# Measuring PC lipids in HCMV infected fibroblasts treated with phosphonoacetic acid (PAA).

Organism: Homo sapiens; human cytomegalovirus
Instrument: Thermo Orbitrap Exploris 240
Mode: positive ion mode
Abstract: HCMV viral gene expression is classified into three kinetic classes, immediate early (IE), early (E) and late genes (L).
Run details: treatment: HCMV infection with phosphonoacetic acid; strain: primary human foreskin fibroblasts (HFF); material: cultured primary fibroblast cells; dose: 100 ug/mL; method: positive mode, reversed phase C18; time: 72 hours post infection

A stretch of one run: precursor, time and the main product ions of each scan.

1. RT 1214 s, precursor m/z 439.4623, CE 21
Ion m/z|RA
102.1415|0.78
180.9324|0.81
215.7684|0.86
239.1496|0.97
274.8039|0.78
380.9366|1.00

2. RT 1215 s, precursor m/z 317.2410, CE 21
Ion m/z|RA
50.9136|0.08
99.0090|0.08
102.1277|1.00
261.0652|0.08

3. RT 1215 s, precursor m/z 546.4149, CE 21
Ion m/z|RA
61.9148|0.43
122.9701|0.32
143.1012|0.39
156.1384|1.00
172.8923|0.37
218.0134|0.34
294.7780|0.34
384.0881|0.35
472.0734|0.38

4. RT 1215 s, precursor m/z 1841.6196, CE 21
Ion m/z|RA
194.3482|0.74
223.9267|0.81
383.5907|0.90
476.3481|0.87
545.8042|1.00
604.7332|0.92
630.3173|0.79
651.5269|0.88
863.8391|0.95
1190.4260|0.79

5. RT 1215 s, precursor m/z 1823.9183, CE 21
Ion m/z|RA
151.7649|0.85
172.1087|0.95
188.7496|0.85
213.0520|0.92
395.8972|1.00
421.0537|0.80
683.2651|0.98

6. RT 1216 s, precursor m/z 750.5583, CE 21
Ion m/z|RA
88.1120|1.00
750.5582|0.60

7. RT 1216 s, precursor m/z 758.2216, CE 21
Ion m/z|RA
149.0446|0.06
158.1776|0.03
221.0845|0.07
239.0946|0.08
281.0512|0.20
293.2262|0.03
295.1038|0.03
299.0619|0.33
341.0186|0.10
355.0700|0.11
359.0298|0.14
415.0362|0.10
423.4916|0.03
429.0881|0.11
503.1066|0.11
630.3219|0.04
758.2210|1.00

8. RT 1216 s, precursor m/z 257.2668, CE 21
Ion m/z|RA
50.9764|0.01
130.9820|0.01
164.0611|0.01
173.0294|0.01
191.0089|0.01
195.0124|0.03
196.0054|0.01
233.8085|0.01
257.2668|1.00

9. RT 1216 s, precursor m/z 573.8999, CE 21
Ion m/z|RA
61.0836|0.15
159.0399|0.18
203.0850|1.00
246.8931|0.16
469.4750|0.17

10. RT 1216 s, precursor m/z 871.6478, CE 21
Ion m/z|RA
190.8059|0.08
209.2010|1.00
226.7755|0.09
240.8307|0.08
247.1613|0.09
267.0307|0.08
730.5294|0.09
741.7321|0.09

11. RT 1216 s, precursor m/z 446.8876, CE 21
Ion m/z|RA
52.9231|0.52
55.5537|0.62
64.2823|0.62
71.1422|0.59
78.2568|0.59
130.5201|0.64
143.3897|0.70
174.9381|1.00
201.4656|0.69
229.4790|0.63
273.9828|0.69

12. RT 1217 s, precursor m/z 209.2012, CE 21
Ion m/z|RA
149.0232|0.03
167.0338|0.01
209.2010|1.00

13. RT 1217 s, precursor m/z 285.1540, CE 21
Ion m/z|RA
55.9614|0.09
116.9662|0.34
159.0132|0.40
184.9477|0.08
201.0603|0.54
241.0911|0.27
243.1069|0.91
285.1540|1.00

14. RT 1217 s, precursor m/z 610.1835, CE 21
Ion m/z|RA
109.9162|0.13
143.8852|0.12
158.0901|0.11
245.9549|0.11
274.8952|0.12
355.0696|0.91
522.7247|0.13
537.5356|0.24
610.1849|1.00

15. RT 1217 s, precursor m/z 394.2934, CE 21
Ion m/z|RA
50.9632|0.32
89.0941|0.33
136.1632|0.39
150.0267|0.34
209.1175|1.00
236.7769|0.36
236.8489|0.31
356.7849|0.29
394.2979|0.33

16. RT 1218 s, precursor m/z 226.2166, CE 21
Ion m/z|RA
79.0882|0.03
84.9580|0.02
86.0965|0.05
100.1122|0.03
103.1314|0.04
126.1278|0.07
152.8778|0.02
154.1590|0.03
166.1593|0.03
226.2166|1.00

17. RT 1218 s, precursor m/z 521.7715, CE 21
Ion m/z|RA
62.0784|0.22
159.1902|0.24
196.2264|0.25
218.9342|0.21
264.9163|0.22
288.9914|0.22
321.3671|0.22
330.8443|1.00
504.2183|0.21
521.7720|0.73

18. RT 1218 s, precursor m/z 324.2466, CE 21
Ion m/z|RA
115.0619|0.09
125.1074|0.24
174.9079|0.09
207.1852|0.46
324.2472|1.00

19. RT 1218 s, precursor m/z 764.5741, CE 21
Ion m/z|RA
102.1276|1.00
764.5737|0.38

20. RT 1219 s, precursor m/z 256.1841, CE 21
Ion m/z|RA
125.1072|0.01
194.0093|0.04
256.1840|1.00

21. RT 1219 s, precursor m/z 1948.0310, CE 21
Ion m/z|RA
215.4697|0.80
458.9793|1.00
778.6766|0.92
1135.0264|0.99

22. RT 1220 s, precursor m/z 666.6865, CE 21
Ion m/z|RA
90.8965|0.05
102.1276|1.00
248.9424|0.06
258.7784|0.04
273.8451|0.05
279.9618|0.05
293.9259|0.05
339.0868|0.05
438.0091|0.05
497.2707|0.05
503.3185|0.06
554.3380|0.06
565.5669|0.13
575.5696|0.05
625.3101|0.05
666.6874|0.27

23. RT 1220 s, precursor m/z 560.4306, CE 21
Ion m/z|RA
115.9287|0.41
116.1380|0.44
123.8583|0.49
123.9834|0.44
153.8105|0.49
169.0361|0.44
170.1539|1.00
173.8742|0.49
214.0978|0.48
250.9173|0.50

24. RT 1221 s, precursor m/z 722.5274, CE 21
Ion m/z|RA
91.0560|0.02
99.0923|0.03
121.0118|0.02
167.2015|0.03
184.0849|0.03
385.3652|0.03
495.2644|0.10
551.3282|0.20
552.3314|0.03
607.3907|0.27
663.4516|0.29
722.5267|1.00

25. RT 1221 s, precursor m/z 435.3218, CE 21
Ion m/z|RA
60.9943|0.19
127.8258|0.18
218.0523|0.19
223.2643|0.18
279.9569|0.23
435.3247|1.00

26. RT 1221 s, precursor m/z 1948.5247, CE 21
Ion m/z|RA
211.6008|0.79
263.6524|0.79
334.9981|0.78
457.9000|0.74
511.3754|0.86
761.8154|0.81
768.4942|0.87
823.6157|1.00
1081.1200|1.00
1137.9921|0.90

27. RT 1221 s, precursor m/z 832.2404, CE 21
Ion m/z|RA
92.9968|0.10
114.0177|0.09
221.0845|0.20
225.0427|0.16
235.2290|0.10
281.0510|0.10
299.0619|0.26
355.0696|0.84
415.0367|0.18
832.2392|1.00

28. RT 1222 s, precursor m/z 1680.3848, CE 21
Ion m/z|RA
150.6421|0.70
158.1224|0.76
171.7349|0.90
300.3524|0.79
302.3622|0.81
322.5358|0.85
364.1312|0.76
399.2834|0.76
435.0079|1.00
478.1107|0.77
742.9815|0.75
861.6735|0.86

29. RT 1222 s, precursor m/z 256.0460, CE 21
Ion m/z|RA
125.1074|0.10
194.0093|0.58
256.0460|1.00

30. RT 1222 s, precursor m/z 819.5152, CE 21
Ion m/z|RA
99.0363|0.50
124.1635|0.51
156.1748|1.00
157.9735|0.52
197.0336|0.50
233.1573|0.65
306.6682|0.60
429.2410|0.57

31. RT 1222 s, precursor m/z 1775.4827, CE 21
Ion m/z|RA
163.2313|0.76
173.7647|0.83
188.0222|0.79
209.9419|0.76
238.4768|0.78
528.1036|0.83
548.3563|0.74
556.6134|0.68
591.5126|0.72
686.3282|0.72
972.9108|0.79
977.8752|1.00
1031.2523|0.80
1036.9894|0.85
1198.9904|0.96

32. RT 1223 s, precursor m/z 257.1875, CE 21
Ion m/z|RA
50.9686|0.01
88.0757|0.01
194.0086|0.01
195.0128|0.02
196.0055|0.02
225.2054|0.01
257.1875|1.00

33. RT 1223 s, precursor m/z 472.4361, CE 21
Ion m/z|RA
53.0867|0.32
72.6605|0.28
74.3046|0.30
78.7776|0.34
88.5368|0.29
102.1278|1.00
118.0242|0.31
171.0631|0.34
183.6331|0.33
202.4840|0.32

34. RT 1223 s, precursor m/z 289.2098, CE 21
Ion m/z|RA
63.9244|0.13
69.0275|0.12
70.0358|0.11
72.9732|0.12
88.1121|1.00

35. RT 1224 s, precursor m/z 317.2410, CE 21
Ion m/z|RA
53.9093|0.08
102.1276|1.00
118.8539|0.06
120.0413|0.06
188.1237|0.08

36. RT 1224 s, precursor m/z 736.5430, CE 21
Ion m/z|RA
106.9498|0.03
158.9636|0.03
273.9792|0.03
286.3386|0.03
429.1837|0.03
495.2665|0.04
551.3283|0.09
607.3899|0.11
639.5681|0.03
663.4529|0.11
736.5424|1.00

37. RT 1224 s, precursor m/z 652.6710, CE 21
Ion m/z|RA
88.1121|1.00
109.0568|0.06
123.8931|0.06
141.0351|0.06
150.9164|0.06
187.9021|0.07
256.0637|0.06
260.0340|0.07
353.1236|0.06
434.9152|0.06
565.5691|0.08
652.6722|0.34

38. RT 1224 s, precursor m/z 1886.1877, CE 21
Ion m/z|RA
154.6788|0.85
155.8099|0.90
279.0845|0.84
557.5458|0.82
575.3489|1.00
800.0988|0.93
869.3766|0.91
1784.1299|0.97

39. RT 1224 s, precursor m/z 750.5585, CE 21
Ion m/z|RA
88.1120|1.00
750.5580|0.56

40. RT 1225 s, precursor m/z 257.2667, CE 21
Ion m/z|RA
64.0169|0.01
87.0232|0.01
118.8415|0.01
195.0123|0.02
196.0052|0.02
204.9794|0.01
257.2669|1.00

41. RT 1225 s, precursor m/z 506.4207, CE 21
Ion m/z|RA
56.0027|0.63
66.0884|0.54
79.9569|0.58
102.1278|0.83
103.9182|0.60
116.1074|1.00
203.0705|0.55
309.7853|0.59
482.4024|0.56

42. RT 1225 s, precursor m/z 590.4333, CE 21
Ion m/z|RA
69.0136|0.14
76.0266|0.13
102.1277|1.00
154.0595|0.16
330.8448|0.32
427.7885|0.13
590.4281|0.23

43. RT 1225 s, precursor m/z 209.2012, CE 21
Ion m/z|RA
149.0232|0.04
167.0340|0.01
209.2011|1.00

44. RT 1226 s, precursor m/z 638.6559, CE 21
Ion m/z|RA
71.9182|0.13
76.9611|0.12
102.1276|1.00
103.1312|0.18
103.8846|0.11
112.8959|0.12
294.9308|0.12
333.7739|0.13
538.5353|0.15

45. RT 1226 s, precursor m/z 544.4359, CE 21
Ion m/z|RA
60.5098|0.88
67.2677|0.94
105.7699|1.00
226.5652|0.86

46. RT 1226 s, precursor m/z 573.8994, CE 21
Ion m/z|RA
94.0194|0.90
107.9664|0.85
131.9157|1.00
468.1161|0.93
489.2926|0.90

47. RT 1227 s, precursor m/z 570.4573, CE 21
Ion m/z|RA
89.0598|0.24
100.8615|0.18
133.0862|0.55
157.1775|0.20
368.3218|0.18
371.2280|0.30
570.4568|1.00

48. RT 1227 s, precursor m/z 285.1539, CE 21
Ion m/z|RA
116.9662|0.31
159.0132|0.53
192.0578|0.08
199.0449|0.09
201.0605|0.45
241.0916|0.27
243.1072|0.73
285.1535|1.00

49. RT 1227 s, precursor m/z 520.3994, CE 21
Ion m/z|RA
81.9817|0.92
94.1094|0.79
252.0815|1.00
257.8643|0.77

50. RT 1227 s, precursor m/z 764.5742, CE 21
Ion m/z|RA
102.1276|1.00
764.5740|0.35

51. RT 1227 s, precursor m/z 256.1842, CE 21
Ion m/z|RA
125.1075|0.01
157.0793|0.01
174.1059|0.01
194.0093|0.04
256.1840|1.00

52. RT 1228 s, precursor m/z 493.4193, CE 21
Ion m/z|RA
85.1011|0.05
102.1276|1.00
103.1309|0.27

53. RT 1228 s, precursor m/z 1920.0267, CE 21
Ion m/z|RA
170.3150|0.81
191.4626|1.00
203.5018|0.73
256.1326|0.79
498.5559|0.85
945.1410|0.78
1166.7548|0.88

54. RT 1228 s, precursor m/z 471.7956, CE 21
Ion m/z|RA
88.1121|0.37
102.1278|1.00
113.9585|0.33
253.1939|0.37
296.1783|0.32
365.8570|0.35
399.9799|0.32
460.8568|0.35

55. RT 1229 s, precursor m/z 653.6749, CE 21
Ion m/z|RA
84.9510|0.17
88.1121|1.00
113.9667|0.18
115.1241|0.19
407.0160|0.18
408.8541|0.20
430.7674|0.17
517.0052|0.18
601.9391|0.18
613.7182|0.18
653.6744|0.46

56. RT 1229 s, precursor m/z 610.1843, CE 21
Ion m/z|RA
223.7638|0.09
299.0603|0.12
355.0705|0.83
376.9811|0.10
528.1829|0.13
537.5334|0.15
594.4651|0.12
610.1825|1.00

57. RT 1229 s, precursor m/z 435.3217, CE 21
Ion m/z|RA
165.8773|0.18
203.0850|1.00
329.1489|0.16
387.0931|0.18
435.3246|0.56

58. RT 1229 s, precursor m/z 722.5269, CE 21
Ion m/z|RA
116.9175|0.02
137.1823|0.02
271.2536|0.02
353.0212|0.02
485.3525|0.02
495.2665|0.10
551.3282|0.24
573.3867|0.02
607.3906|0.31
663.4529|0.28
664.4509|0.03
722.5267|1.00

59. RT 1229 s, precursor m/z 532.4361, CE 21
Ion m/z|RA
60.3832|0.25
66.0822|0.29
73.6510|0.27
93.7064|0.30
104.4508|0.28
136.7887|0.29
142.1226|1.00
185.5955|0.27
514.8461|0.30

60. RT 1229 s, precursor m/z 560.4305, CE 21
Ion m/z|RA
64.9773|0.86
71.9112|0.82
158.9637|0.66
161.0741|0.80
170.1538|1.00
